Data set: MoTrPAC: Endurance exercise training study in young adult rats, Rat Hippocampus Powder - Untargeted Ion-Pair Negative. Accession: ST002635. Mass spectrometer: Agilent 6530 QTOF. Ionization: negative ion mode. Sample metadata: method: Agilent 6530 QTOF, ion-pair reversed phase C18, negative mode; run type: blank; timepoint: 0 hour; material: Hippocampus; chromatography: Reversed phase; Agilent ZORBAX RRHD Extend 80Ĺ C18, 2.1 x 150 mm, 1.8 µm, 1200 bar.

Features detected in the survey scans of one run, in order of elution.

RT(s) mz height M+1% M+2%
848 1071.053 1.4e3 - -
848 1035.038 1.4e3 - -
848 1063.045 1.4e3 - -
848 1192.060 1.4e3 - -
848 1180.067 1.3e3 - -
848 1033.035 1.3e3 - -
848 1027.051 1.1e3 - -
848 1002.031 1.1e3 - -
848 1008.061 1.0e3 - -
849 1193.061 2.0e3 - -
849 1163.049 1.8e3 - -
849 1067.051 1.7e3 - -
849 1125.048 1.7e3 - -
849 1092.056 1.7e3 - -
849 1128.065 1.6e3 - -
849 1039.035 1.5e3 - -
849 1011.042 1.5e3 - -
849 1025.029 1.5e3 - -
849 407.266 1.4e3 - -
849 1007.041 1.4e3 - -
849 1122.063 1.4e3 - -
849 997.038 1.2e3 - -
849 143.992 1.1e3 - -
849 783.075 1.1e3 - -
849 875.023 1.1e3 - -
849 485.278 8.9e2 - -
849 809.597 8.4e2 - -
849 574.303 7.7e2 - -
850 987.011 1.3e3 - -
850 990.038 1.2e3 - -
851 979.009 1.6e3 - -
851 985.013 1.5e3 - -
851 1140.058 1.3e3 - -
851 929.019 1.2e3 - -
851 899.010 9.7e2 - -
851 936.047 8.7e2 - -
852 1069.049 2.0e3 - -
852 1095.047 2.0e3 - -
852 1089.047 1.9e3 72 -
852 1155.055 1.9e3 - -
852 1082.061 1.9e3 - -
852 1059.044 1.9e3 - -
852 1121.049 1.9e3 - -
852 1195.054 1.8e3 - -
852 1055.049 1.8e3 76 -
852 1131.055 1.8e3 - -
852 998.051 1.7e3 - -
852 1119.050 1.6e3 - -
852 1106.061 1.6e3 - -
852 1150.066 1.6e3 - -
852 1126.058 1.6e3 - -
852 1043.048 1.5e3 - -
852 1065.051 1.5e3 104 -
852 1186.066 1.4e3 - -
852 544.280 1.3e3 - -
852 979.040 1.3e3 - -
852 542.317 1.2e3 - -
852 415.354 1.1e3 - -
852 390.000 1.1e3 - -
852 958.048 1.0e3 - -
852 910.043 8.6e2 - -
852 886.036 8.3e2 - -
853 1177.057 2.0e3 73 100
853 1105.042 2.0e3 - -
853 1175.053 1.8e3 - -
853 1097.045 1.7e3 - -
853 1020.057 1.7e3 - -
853 1079.046 1.7e3 - -
853 1077.048 1.7e3 - -
853 1130.072 1.7e3 - -
853 1135.050 1.7e3 - -
853 1101.047 1.7e3 105 -
853 1190.067 1.6e3 - -
853 494.333 1.5e3 - -
853 1138.066 1.5e3 - -
853 1110.055 1.5e3 - -
853 1094.056 1.4e3 - -
853 1184.068 1.4e3 - -
853 1142.052 1.3e3 - -
853 930.048 1.3e3 - -
853 1034.057 1.1e3 - -
853 972.047 1.1e3 - -
853 1024.047 1.1e3 - -
853 992.056 1.1e3 - -
853 481.301 9.3e2 - -
853 556.273 7.5e2 - -
853 945.035 6.9e2 - -
854 1153.056 2.0e3 - -
854 1040.042 1.8e3 83 -
854 965.027 1.1e3 - -
854 902.032 8.6e2 - -
855 1023.013 1.7e3 - -
855 1053.011 1.5e3 - -
855 1129.006 2.0e3 71 -
855 1181.011 2.0e3 - -
855 1089.010 1.9e3 - -
855 1084.024 1.8e3 - -
855 1139.016 1.7e3 - -
855 995.002 1.6e3 - -
855 415.340 1.5e3 - -
855 143.987 1.2e3 - -
855 960.019 1.2e3 - -
855 968.995 1.2e3 - -
855 947.018 1.2e3 - -
855 474.961 1.1e3 - -
855 63.992 8.3e2 - -
855 556.965 8.1e2 - -
855 1082.683 7.6e2 - -
855 900.009 6.9e2 - -
856 1004.015 2.1e3 - -
856 1100.027 1.9e3 - -
856 1163.003 1.8e3 - -
856 1066.016 1.8e3 - -
856 1136.054 1.7e3 - -
856 1091.004 1.7e3 - -
856 1125.010 1.6e3 - -
856 1032.030 1.5e3 - -
856 512.291 1.5e3 - -
856 970.020 1.4e3 - -
856 1011.001 1.3e3 - -
856 1043.003 1.3e3 - -
856 940.005 1.1e3 - -
856 551.014 9.8e2 - -
856 495.308 9.1e2 - -
856 936.999 9.1e2 - -
856 553.990 9.0e2 - -
857 1155.008 2.0e3 - -
857 990.012 2.0e3 79 -
857 1158.020 1.9e3 - -
857 1105.017 1.9e3 - -
857 868.027 1.8e3 - -
857 1024.021 1.7e3 - -
857 1040.020 1.7e3 - -
857 1056.020 1.7e3 - -
857 1046.028 1.7e3 - -
857 1020.013 1.7e3 - -
857 1036.996 1.6e3 - -
857 471.988 1.6e3 - -
857 1107.019 1.6e3 - -
857 1026.017 1.6e3 - -
857 1057.006 1.6e3 - -
857 1122.026 1.5e3 - -
857 1019.005 1.5e3 - -
857 1048.022 1.5e3 - -
857 1006.990 1.4e3 - -
857 1028.997 1.3e3 - -
857 1033.009 1.3e3 - -
857 924.994 1.2e3 - -
857 934.017 1.1e3 - -
857 387.014 1.1e3 - -
857 936.010 1.1e3 - -
857 956.996 1.1e3 - -
857 940.993 9.7e2 - -
857 894.006 9.2e2 - -
857 516.953 7.1e2 - -
857 998.717 7.1e2 - -
858 1076.010 1.9e3 - -
858 1044.016 1.6e3 - -
858 1116.026 1.6e3 - -
858 1050.011 1.3e3 - -
858 992.992 1.3e3 - -
858 964.994 1.0e3 - -
858 922.008 6.5e2 - -
859 1140.018 2.0e3 - -
859 316.912 2.0e3 - -
859 1050.031 1.9e3 - -
859 1148.023 1.8e3 105 92
859 1078.018 1.8e3 - -
859 1131.016 1.8e3 107 106
859 1113.013 1.8e3 - -
859 1088.029 1.8e3 - -
859 1151.018 1.7e3 - -
859 1050.992 1.6e3 - -
859 1030.994 1.5e3 - -
859 966.011 1.4e3 90 86
859 910.016 1.4e3 - -
859 978.012 1.3e3 - -
859 1005.006 1.3e3 - -
859 929.005 1.1e3 - -
859 918.007 8.8e2 - -
859 741.010 8.1e2 - -
860 1186.022 1.9e3 93 -
860 1190.023 1.9e3 - -
860 1124.014 1.9e3 - -
860 1048.005 1.9e3 - -
860 1160.021 1.8e3 - -
860 1158.995 1.8e3 - -
860 984.973 1.6e3 - -
860 1086.997 1.6e3 - -
860 956.001 1.5e3 - -
860 1078.996 1.5e3 - -
860 998.991 1.2e3 - -
860 389.986 1.1e3 - -
860 972.980 1.1e3 - -
860 926.996 9.8e2 - -
860 902.992 8.5e2 - -
860 914.992 8.3e2 - -
861 1126.015 2.0e3 - -
861 1036.021 1.9e3 - -
861 1153.013 1.9e3 - -
